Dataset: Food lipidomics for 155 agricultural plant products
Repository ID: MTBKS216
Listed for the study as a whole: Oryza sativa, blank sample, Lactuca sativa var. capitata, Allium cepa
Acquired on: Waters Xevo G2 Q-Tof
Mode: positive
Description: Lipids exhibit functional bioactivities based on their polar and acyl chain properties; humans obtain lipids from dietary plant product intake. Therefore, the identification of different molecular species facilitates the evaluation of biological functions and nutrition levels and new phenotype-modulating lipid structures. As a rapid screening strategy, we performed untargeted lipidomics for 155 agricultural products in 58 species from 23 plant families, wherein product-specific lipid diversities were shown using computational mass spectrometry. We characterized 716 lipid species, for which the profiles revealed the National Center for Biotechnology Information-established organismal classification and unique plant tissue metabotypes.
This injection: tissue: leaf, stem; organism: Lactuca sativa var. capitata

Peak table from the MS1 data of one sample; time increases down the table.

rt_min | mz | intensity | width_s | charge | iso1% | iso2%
7.36 | 581.5760 | 2.5e2 | 2 | - | - | -
7.36 | 149.9334 | 9.5e2 | 4 | - | - | -
7.36 | 689.6523 | 7.5e2 | 4 | - | - | -
7.36 | 690.4970 | 4.0e2 | 3 | - | - | -
7.36 | 167.0366 | 3.2e2 | 2 | - | - | -
7.36 | 780.5564 | 8.8e2 | 4 | - | - | -
7.36 | 1132.8895 | 2.4e2 | 3 | - | - | -
7.36 | 890.7359 | 2.4e2 | 2 | - | - | -
7.37 | 704.6192 | 5.8e2 | 1 | - | - | -
7.37 | 430.3633 | 2.4e2 | 2 | - | - | -
7.37 | 928.7999 | 6.0e2 | 1 | - | - | -
7.37 | 921.3148 | 4.6e2 | 2 | - | - | -
7.37 | 871.5977 | 4.2e2 | 4 | - | - | -
7.37 | 1444.0086 | 4.1e2 | 3 | - | - | -
7.37 | 338.3436 | 4.0e2 | 4 | - | - | -
7.37 | 920.2819 | 3.8e2 | 2 | - | - | -
7.37 | 171.1501 | 3.1e2 | 4 | - | - | -
7.38 | 450.3509 | 3.6e2 | 5 | - | - | -
7.38 | 869.6597 | 2.4e2 | 4 | - | - | -
7.39 | 780.5433 | 8.1e2 | 10 | - | - | -
7.39 | 872.5748 | 3.6e2 | 11 | - | - | -
7.39 | 945.7421 | 2.4e2 | 2 | - | - | -
7.40 | 392.2840 | 5.8e2 | 3 | - | - | -
7.40 | 940.8074 | 5.0e2 | 5 | 1 | 57 | -
7.40 | 1442.9835 | 4.1e2 | 9 | - | - | -
7.40 | 966.7510 | 3.7e2 | 8 | - | - | -
7.40 | 757.5552 | 3.2e2 | 6 | - | - | -
7.40 | 1442.0061 | 3.1e2 | 4 | - | - | -
7.40 | 915.7706 | 2.5e2 | 4 | - | - | -
7.41 | 758.5615 | 8.6e2 | 9 | 1 | 37 | -
7.41 | 690.5092 | 5.3e2 | 12 | - | - | -
7.41 | 980.7483 | 3.8e2 | 5 | - | - | -
7.41 | 580.5740 | 3.5e2 | 5 | - | - | -
7.41 | 923.7901 | 2.7e2 | 3 | - | - | -
7.42 | 1009.8407 | 8.9e2 | 7 | - | - | -
7.42 | 578.5880 | 7.7e2 | 6 | - | - | -
7.42 | 1416.9772 | 6.5e2 | 6 | - | - | -
7.42 | 983.6260 | 5.3e2 | 6 | - | - | -
7.42 | 967.7887 | 5.2e2 | 7 | 1 | 43 | -
7.42 | 893.8599 | 4.7e2 | 4 | - | - | -
7.42 | 893.5666 | 4.3e2 | 4 | - | - | -
7.42 | 183.1516 | 4.2e2 | 9 | - | - | -
7.42 | 149.9381 | 3.3e2 | 8 | - | - | -
7.42 | 579.5762 | 3.1e2 | 5 | - | - | -
7.44 | 948.7650 | 1.0e3 | 9 | - | - | -
7.44 | 940.7862 | 6.4e2 | 7 | - | - | -
7.44 | 981.8202 | 3.7e2 | 6 | - | - | -
7.44 | 875.7077 | 3.5e2 | 5 | - | - | -
7.44 | 977.7844 | 3.4e2 | 5 | - | - | -
7.44 | 982.7968 | 2.4e2 | 5 | - | - | -
7.46 | 980.8035 | 6.0e2 | 7 | - | - | -
7.46 | 893.5121 | 3.2e2 | 8 | - | - | -
7.48 | 444.3706 | 7.3e2 | 9 | - | - | -
7.48 | 535.4226 | 6.6e2 | 8 | - | - | -
7.49 | 882.7327 | 7.0e2 | 11 | - | - | -
7.49 | 781.5707 | 4.0e2 | 4 | - | - | -
7.49 | 714.4930 | 3.7e2 | 9 | - | - | -
7.49 | 1417.9735 | 2.9e2 | 4 | - | - | -
7.49 | 251.1317 | 2.9e2 | 8 | - | - | -
7.51 | 535.4304 | 8.1e2 | 10 | - | - | -
7.51 | 778.5417 | 7.3e2 | 4 | - | - | -
7.51 | 630.5989 | 5.8e2 | 6 | - | - | -
7.53 | 918.7452 | 1.0e3 | 6 | - | - | -
7.53 | 534.4246 | 9.1e2 | 11 | - | - | -
7.53 | 705.6418 | 7.0e2 | 4 | - | - | -
7.54 | 919.7581 | 1.1e3 | 3 | - | - | -
7.54 | 881.7515 | 1.1e3 | 5 | - | - | -
7.54 | 603.5690 | 8.3e2 | 7 | - | - | -
7.54 | 756.5679 | 7.7e2 | 4 | - | - | -
7.54 | 947.7709 | 6.6e2 | 4 | - | - | -
7.54 | 883.7576 | 6.5e2 | 6 | 1 | 80 | -
7.54 | 1134.8989 | 6.3e2 | 9 | - | - | -
7.54 | 397.3842 | 2.9e2 | 9 | - | - | -
7.55 | 704.6346 | 8.6e2 | 6 | - | - | -
7.55 | 691.5036 | 3.7e2 | 3 | - | - | -
7.55 | 759.5729 | 2.5e2 | 22 | - | - | -
7.56 | 780.5521 | 6.4e2 | 4 | - | - | -
7.56 | 960.7756 | 3.7e2 | 3 | - | - | -
7.56 | 630.5812 | 2.5e2 | 12 | - | - | -
7.56 | 959.8243 | 2.3e2 | 6 | - | - | -
7.57 | 872.5753 | 5.9e2 | 2 | 1 | 16 | -
7.57 | 578.5807 | 5.1e2 | 3 | - | - | -
7.57 | 994.8421 | 3.7e2 | 5 | - | - | -
7.57 | 604.5804 | 2.4e2 | 5 | - | - | -
7.57 | 921.7563 | 6.3e2 | 2 | - | - | -
7.58 | 563.5834 | 7.5e2 | 4 | - | - | -
7.58 | 764.6376 | 4.3e2 | 2 | - | - | -
7.58 | 621.6254 | 3.4e2 | 3 | - | - | -
7.58 | 1419.0224 | 3.0e2 | 3 | - | - | -
7.59 | 559.5581 | 8.7e2 | 4 | - | - | -
7.60 | 778.5374 | 5.8e2 | 2 | - | - | -
7.60 | 580.6101 | 5.4e2 | 4 | - | - | -
7.60 | 602.5879 | 4.6e2 | 4 | - | - | -
7.60 | 429.3637 | 4.2e2 | 15 | - | - | -
7.60 | 943.7555 | 4.1e2 | 6 | - | - | -
7.60 | 604.5645 | 3.3e2 | 6 | - | - | -
7.60 | 430.3773 | 2.5e2 | 15 | - | - | -
7.61 | 945.7605 | 4.1e2 | 2 | - | - | -
7.61 | 1418.9960 | 3.0e2 | 13 | - | - | -
7.61 | 893.5493 | 2.9e2 | 7 | - | - | -
7.61 | 947.7885 | 2.7e2 | 5 | - | - | -
7.62 | 942.7847 | 6.3e2 | 4 | - | - | -
7.62 | 906.7610 | 5.4e2 | 11 | 1 | 71 | -
7.62 | 792.7079 | 2.8e2 | 7 | - | - | -
7.63 | 889.6722 | 6.9e2 | 4 | 1 | 49 | -
7.63 | 188.9629 | 4.4e2 | 6 | - | - | -
7.63 | 756.5421 | 3.8e2 | 11 | - | - | -
7.63 | 199.1739 | 2.7e2 | 27 | - | - | -
7.64 | 539.4403 | 7.0e2 | 13 | - | - | -
7.64 | 912.7911 | 6.2e2 | 9 | - | - | -
7.64 | 780.5612 | 6.2e2 | 5 | - | - | -
7.64 | 758.5535 | 3.7e2 | 15 | - | - | -
7.66 | 985.8232 | 8.2e2 | 6 | - | - | -
7.68 | 915.6781 | 1.1e3 | 7 | - | - | -
7.68 | 916.6881 | 1.1e3 | 6 | - | - | -
7.68 | 908.7695 | 1.1e3 | 7 | - | - | -
7.68 | 984.8386 | 8.0e2 | 6 | - | - | -
7.68 | 694.6179 | 7.8e2 | 7 | - | - | -
7.68 | 1012.8315 | 6.1e2 | 7 | - | - | -
7.68 | 894.5040 | 4.9e2 | 9 | - | - | -
7.68 | 966.8194 | 3.8e2 | 13 | - | - | -
7.68 | 969.7983 | 3.4e2 | 6 | - | - | -
7.68 | 581.4399 | 3.0e2 | 10 | - | - | -
7.68 | 950.8312 | 2.4e2 | 4 | - | - | -
7.71 | 830.7078 | 1.1e3 | 9 | - | - | -
7.71 | 965.8018 | 1.1e3 | 7 | - | - | -
7.71 | 149.9316 | 7.7e2 | 7 | - | - | -
7.71 | 925.8180 | 3.3e2 | 8 | - | - | -
7.74 | 780.5457 | 6.2e2 | 12 | - | - | -
7.74 | 190.9611 | 6.0e2 | 12 | - | - | -
7.74 | 829.7189 | 5.7e2 | 6 | - | - | -
7.74 | 848.7055 | 4.8e2 | 6 | - | - | -
7.74 | 847.7154 | 3.4e2 | 11 | - | - | -
7.77 | 169.1352 | 5.8e2 | 10 | - | - | -
7.77 | 188.9586 | 5.0e2 | 12 | - | - | -
7.77 | 444.3671 | 3.2e2 | 11 | - | - | -
7.77 | 139.1262 | 2.9e2 | 22 | - | - | -
7.77 | 996.8562 | 2.9e2 | 11 | - | - | -
7.78 | 961.7896 | 8.0e2 | 9 | - | - | -
7.78 | 591.5685 | 5.3e2 | 10 | - | - | -
7.78 | 881.7191 | 4.4e2 | 5 | - | - | -
7.78 | 1036.8873 | 2.9e2 | 21 | - | - | -
7.79 | 859.7486 | 5.3e2 | 6 | - | - | -
7.81 | 794.6667 | 7.4e2 | 6 | - | - | -
7.81 | 994.8586 | 6.2e2 | 9 | - | - | -
7.81 | 884.7639 | 5.8e2 | 5 | - | - | -
7.81 | 690.5029 | 3.5e2 | 13 | - | - | -
7.82 | 886.7683 | 7.0e2 | 5 | - | - | -
7.82 | 427.3775 | 3.9e2 | 4 | - | - | -
7.82 | 868.6677 | 2.5e2 | 5 | - | - | -
7.83 | 787.5798 | 1.0e3 | 6 | 1 | 62 | -
7.83 | 429.3767 | 4.0e2 | 10 | - | - | -
7.83 | 923.8009 | 3.7e2 | 5 | - | - | -
7.83 | 885.7917 | 3.4e2 | 5 | - | - | -
7.84 | 781.6851 | 4.5e2 | 6 | - | - | -
7.84 | 691.5085 | 3.8e2 | 5 | - | - | -
7.84 | 836.6756 | 3.0e2 | 5 | - | - | -
7.84 | 188.9542 | 2.8e2 | 4 | - | - | -
7.84 | 716.5195 | 2.5e2 | 8 | - | - | -
7.84 | 183.1488 | 2.3e2 | 4 | - | - | -
7.86 | 767.5318 | 8.9e2 | 4 | - | - | -
7.86 | 942.8151 | 7.2e2 | 11 | - | - | -
7.86 | 561.5506 | 5.8e2 | 6 | - | - | -
7.86 | 657.6151 | 4.3e2 | 7 | - | - | -
7.86 | 894.5433 | 3.5e2 | 9 | - | - | -
7.86 | 781.5492 | 3.2e2 | 18 | - | - | -
7.86 | 756.5607 | 2.8e2 | 11 | - | - | -
7.87 | 945.7683 | 8.0e2 | 8 | - | - | -
7.87 | 910.7650 | 5.3e2 | 6 | - | - | -
7.87 | 279.1588 | 3.8e2 | 8 | - | - | -
7.87 | 171.1534 | 3.7e2 | 11 | - | - | -
7.89 | 908.7765 | 6.4e2 | 8 | - | - | -
7.89 | 209.0799 | 2.4e2 | 12 | - | - | -
7.91 | 954.8044 | 4.9e2 | 9 | - | - | -
7.91 | 829.6808 | 3.6e2 | 6 | - | - | -
7.93 | 874.7430 | 7.6e2 | 11 | - | - | -
7.93 | 927.7704 | 6.5e2 | 6 | - | - | -
7.93 | 782.5614 | 5.0e2 | 19 | - | - | -
7.93 | 959.8308 | 3.9e2 | 7 | - | - | -
7.93 | 853.7405 | 3.4e2 | 7 | - | - | -
7.93 | 198.1679 | 3.3e2 | 8 | - | - | -
7.95 | 940.7708 | 9.9e2 | 8 | - | - | -
7.95 | 910.7853 | 8.9e2 | 11 | - | - | -
7.95 | 1136.9227 | 5.7e2 | 9 | 1 | 57 | -
7.95 | 758.5662 | 4.9e2 | 11 | - | - | -
7.95 | 959.8006 | 4.4e2 | 8 | - | - | -
7.95 | 988.8420 | 4.3e2 | 7 | - | - | -
7.95 | 188.9670 | 3.2e2 | 11 | - | - | -
7.95 | 897.5964 | 2.6e2 | 8 | - | - | -
7.97 | 1013.8625 | 7.6e2 | 5 | - | - | -
7.97 | 759.5661 | 5.0e2 | 6 | - | - | -
7.97 | 1027.8577 | 4.7e2 | 6 | - | - | -
7.97 | 910.7939 | 4.5e2 | 9 | - | - | -
7.97 | 872.5942 | 4.3e2 | 13 | - | - | -
7.97 | 778.5386 | 2.5e2 | 19 | - | - | -
7.99 | 985.8281 | 7.4e2 | 4 | - | - | -
7.99 | 952.7990 | 6.8e2 | 8 | - | - | -
7.99 | 794.7281 | 5.2e2 | 7 | 1 | 33 | -
7.99 | 902.6967 | 4.6e2 | 9 | - | - | -
7.99 | 953.7897 | 4.4e2 | 6 | - | - | -
